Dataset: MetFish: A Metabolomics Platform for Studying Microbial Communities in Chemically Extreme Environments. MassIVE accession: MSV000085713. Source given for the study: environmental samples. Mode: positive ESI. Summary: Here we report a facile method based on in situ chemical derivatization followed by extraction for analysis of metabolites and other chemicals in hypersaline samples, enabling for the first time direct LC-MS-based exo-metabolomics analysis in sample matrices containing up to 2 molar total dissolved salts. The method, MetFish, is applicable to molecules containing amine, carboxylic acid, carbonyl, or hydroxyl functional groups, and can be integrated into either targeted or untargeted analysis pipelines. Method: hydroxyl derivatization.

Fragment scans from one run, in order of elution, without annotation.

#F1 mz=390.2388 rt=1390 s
# INTERMEDIATE
390.2392; 307.1865
# DOMINANT
57.0707; 306.1817

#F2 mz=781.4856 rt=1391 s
# INTERMEDIATE
308.1965; 391.2426
# DOMINANT
306.1815; 57.0707; 390.2392

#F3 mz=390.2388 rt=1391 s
# INTERMEDIATE
390.2390; 307.1879
# DOMINANT
57.0707; 306.1815

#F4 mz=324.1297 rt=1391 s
# INTERMEDIATE
59.9910
# DOMINANT
116.0533; 57.0707; 172.1157

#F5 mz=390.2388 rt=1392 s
# MINOR
222.1241
# INTERMEDIATE
390.2394; 307.1869
# DOMINANT
57.0707; 306.1816

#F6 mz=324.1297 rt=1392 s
# INTERMEDIATE
59.9911
# DOMINANT
116.0533; 57.0707; 172.1157

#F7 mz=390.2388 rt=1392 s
# MINOR
222.1241; 307.1877
# INTERMEDIATE
390.2397
# DOMINANT
57.0707; 306.1818

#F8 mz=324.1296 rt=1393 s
# INTERMEDIATE
59.9911
# DOMINANT
116.0533; 57.0707; 172.1157

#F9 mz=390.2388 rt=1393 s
# INTERMEDIATE
390.2392; 307.1880
# DOMINANT
57.0707; 306.1815

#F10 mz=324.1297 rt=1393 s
# DOMINANT
116.0533; 57.0707; 172.1157; 59.9911

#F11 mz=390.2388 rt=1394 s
# INTERMEDIATE
390.2390; 307.1867
# DOMINANT
57.0707; 306.1817

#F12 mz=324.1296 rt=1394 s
# DOMINANT
116.0533; 57.0707; 172.1157; 59.9910

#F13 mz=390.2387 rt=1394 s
# MINOR
307.1884
# INTERMEDIATE
390.2386
# DOMINANT
57.0707; 306.1816

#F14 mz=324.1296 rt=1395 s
# INTERMEDIATE
59.9911
# DOMINANT
116.0533; 57.0708; 172.1157

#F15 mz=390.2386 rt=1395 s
# INTERMEDIATE
390.2391; 307.1871
# DOMINANT
57.0707; 306.1817

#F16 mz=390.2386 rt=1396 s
# INTERMEDIATE
390.2391; 307.1872
# DOMINANT
57.0707; 306.1814

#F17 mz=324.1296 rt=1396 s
# INTERMEDIATE
59.9911
# DOMINANT
116.0533; 57.0707; 172.1157

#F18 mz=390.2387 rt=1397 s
# INTERMEDIATE
390.2397; 307.1870
# DOMINANT
57.0707; 306.1817

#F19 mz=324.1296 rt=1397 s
# INTERMEDIATE
59.9911
# DOMINANT
116.0533; 57.0707; 172.1157

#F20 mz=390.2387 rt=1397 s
# MINOR
307.1880
# INTERMEDIATE
390.2387
# DOMINANT
57.0707; 306.1816

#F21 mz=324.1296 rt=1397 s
# DOMINANT
116.0533; 57.0708; 172.1158; 59.9911

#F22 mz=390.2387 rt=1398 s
# INTERMEDIATE
390.2396; 307.1865
# DOMINANT
57.0707; 306.1817

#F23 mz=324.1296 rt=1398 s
# INTERMEDIATE
59.9910
# DOMINANT
116.0533; 57.0707; 172.1157

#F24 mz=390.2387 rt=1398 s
# INTERMEDIATE
390.2394; 307.1879
# DOMINANT
57.0707; 306.1816

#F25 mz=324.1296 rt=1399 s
# INTERMEDIATE
59.9911
# DOMINANT
116.0533; 57.0707; 172.1157

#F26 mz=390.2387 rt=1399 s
# INTERMEDIATE
390.2394; 307.1869
# DOMINANT
57.0707; 306.1816

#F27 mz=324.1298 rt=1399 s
# INTERMEDIATE
59.9911
# DOMINANT
116.0533; 57.0707; 172.1157

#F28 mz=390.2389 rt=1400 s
# MINOR
307.1881
# INTERMEDIATE
390.2395
# DOMINANT
57.0707; 306.1816

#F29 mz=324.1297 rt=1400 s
# INTERMEDIATE
59.9911
# DOMINANT
116.0533; 57.0707; 172.1157

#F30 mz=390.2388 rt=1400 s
# MINOR
307.1882; 223.1073
# INTERMEDIATE
390.2394
# DOMINANT
57.0707; 306.1816

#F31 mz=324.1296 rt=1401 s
# DOMINANT
116.0533; 57.0707; 172.1157; 59.9910

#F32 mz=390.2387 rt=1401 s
# INTERMEDIATE
390.2395; 307.1883
# DOMINANT
57.0707; 306.1816

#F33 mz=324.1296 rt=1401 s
# INTERMEDIATE
59.9911
# DOMINANT
116.0533; 57.0707; 172.1157

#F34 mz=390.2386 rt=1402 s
# INTERMEDIATE
390.2397; 307.1880
# DOMINANT
57.0707; 306.1817

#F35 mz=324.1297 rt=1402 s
# DOMINANT
116.0533; 57.0707; 172.1158; 59.9911

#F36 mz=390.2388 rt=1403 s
# MINOR
222.1231
# INTERMEDIATE
390.2395; 307.1880
# DOMINANT
57.0707; 306.1816

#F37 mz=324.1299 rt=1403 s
# INTERMEDIATE
59.9911
# DOMINANT
116.0533; 57.0707; 172.1158

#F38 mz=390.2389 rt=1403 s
# INTERMEDIATE
390.2391; 307.1880
# DOMINANT
57.0707; 306.1817

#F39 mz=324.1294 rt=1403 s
# INTERMEDIATE
59.9911
# DOMINANT
116.0533; 57.0707; 172.1157

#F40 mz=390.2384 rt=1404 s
# INTERMEDIATE
390.2399; 307.1864
# DOMINANT
57.0707; 306.1816

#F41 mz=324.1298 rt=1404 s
# DOMINANT
116.0533; 57.0707; 172.1157; 59.9910

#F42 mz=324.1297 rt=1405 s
# INTERMEDIATE
59.9911
# DOMINANT
116.0533; 57.0707; 172.1158

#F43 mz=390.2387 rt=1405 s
# INTERMEDIATE
390.2390; 307.1873
# DOMINANT
57.0708; 306.1816

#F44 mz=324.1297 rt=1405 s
# DOMINANT
116.0533; 57.0707; 172.1156; 59.9911

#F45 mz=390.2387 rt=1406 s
# INTERMEDIATE
390.2391; 307.1866
# DOMINANT
57.0707; 306.1816

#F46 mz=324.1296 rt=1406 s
# INTERMEDIATE
59.9911
# DOMINANT
116.0533; 57.0707; 172.1158

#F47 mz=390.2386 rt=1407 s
# INTERMEDIATE
390.2395; 307.1871
# DOMINANT
57.0708; 306.1817

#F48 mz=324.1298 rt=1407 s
# INTERMEDIATE
59.9911
# DOMINANT
116.0533; 57.0707; 172.1157

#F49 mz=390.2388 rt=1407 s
# INTERMEDIATE
390.2399; 307.1888
# DOMINANT
57.0707; 306.1817

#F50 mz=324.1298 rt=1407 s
# INTERMEDIATE
59.9911
# DOMINANT
116.0533; 57.0707; 172.1157

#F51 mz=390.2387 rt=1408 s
# MINOR
224.0743
# INTERMEDIATE
390.2398; 307.1878; 196.0434
# DOMINANT
57.0707; 306.1817

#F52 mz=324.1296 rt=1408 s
# DOMINANT
116.0533; 172.1157; 57.0707; 59.9911

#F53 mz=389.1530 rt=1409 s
# MINOR
193.1095; 197.0462; 208.0424
# INTERMEDIATE
118.0655; 225.0778; 148.0756; 192.1026; 152.0528
# DOMINANT
224.0743; 196.0430; 57.0707; 306.1815; 209.0508; 181.0194

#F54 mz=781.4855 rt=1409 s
# INTERMEDIATE
308.1977; 391.2415; 307.1855
# DOMINANT
306.1817; 57.0707; 390.2393

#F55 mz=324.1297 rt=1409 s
# INTERMEDIATE
59.9911
# DOMINANT
116.0533; 57.0707; 172.1157

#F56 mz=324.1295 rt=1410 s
# INTERMEDIATE
59.9910
# DOMINANT
116.0533; 57.0707; 172.1158

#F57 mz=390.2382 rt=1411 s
# MINOR
222.1238; 226.0685
# INTERMEDIATE
196.0431; 225.0776; 224.0744; 197.0466; 390.2395; 181.0197; 209.0506; 210.0539; 307.1875; 182.0224
# DOMINANT
57.0707; 306.1817

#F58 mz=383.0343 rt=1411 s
# MINOR
289.0931; 155.0498
# INTERMEDIATE
170.0182; 287.0945; 183.0406; 302.1186; 259.0994; 187.0400; 169.0248
# DOMINANT
383.0347; 182.0370; 168.0213; 184.0341

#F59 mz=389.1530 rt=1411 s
# MINOR
197.0471; 210.0538
# INTERMEDIATE
306.1819; 118.0657; 208.0428; 180.0116; 192.1024; 193.1100; 225.0775; 151.0452; 148.0759; 152.0527
# DOMINANT
196.0430; 224.0743; 209.0508; 181.0195; 57.0707

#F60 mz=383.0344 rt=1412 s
# MINOR
169.0250; 155.0500; 289.0917
# INTERMEDIATE
170.0182; 287.0946; 187.0398; 302.1184; 183.0406; 259.1010
# DOMINANT
383.0348; 182.0370; 168.0213; 184.0340

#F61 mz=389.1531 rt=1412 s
# MINOR
148.0760; 197.0465; 162.0551; 193.1099; 210.0539
# INTERMEDIATE
306.1812; 118.0656; 208.0428; 180.0114; 192.1021; 152.0532; 151.0452; 225.0774
# DOMINANT
196.0431; 224.0743; 209.0508; 181.0195; 57.0707

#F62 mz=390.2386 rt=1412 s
# MINOR
198.0377; 226.0681
# INTERMEDIATE
196.0429; 225.0775; 224.0742; 197.0464; 390.2393; 181.0193; 209.0508; 210.0541; 307.1863; 182.0230
# DOMINANT
57.0707; 306.1815

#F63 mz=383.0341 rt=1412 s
# MINOR
289.0918; 185.9333
# INTERMEDIATE
170.0182; 287.0941; 183.0406; 302.1177; 187.0400; 259.0998; 155.0502; 169.0245
# DOMINANT
383.0348; 182.0370; 168.0213; 184.0340
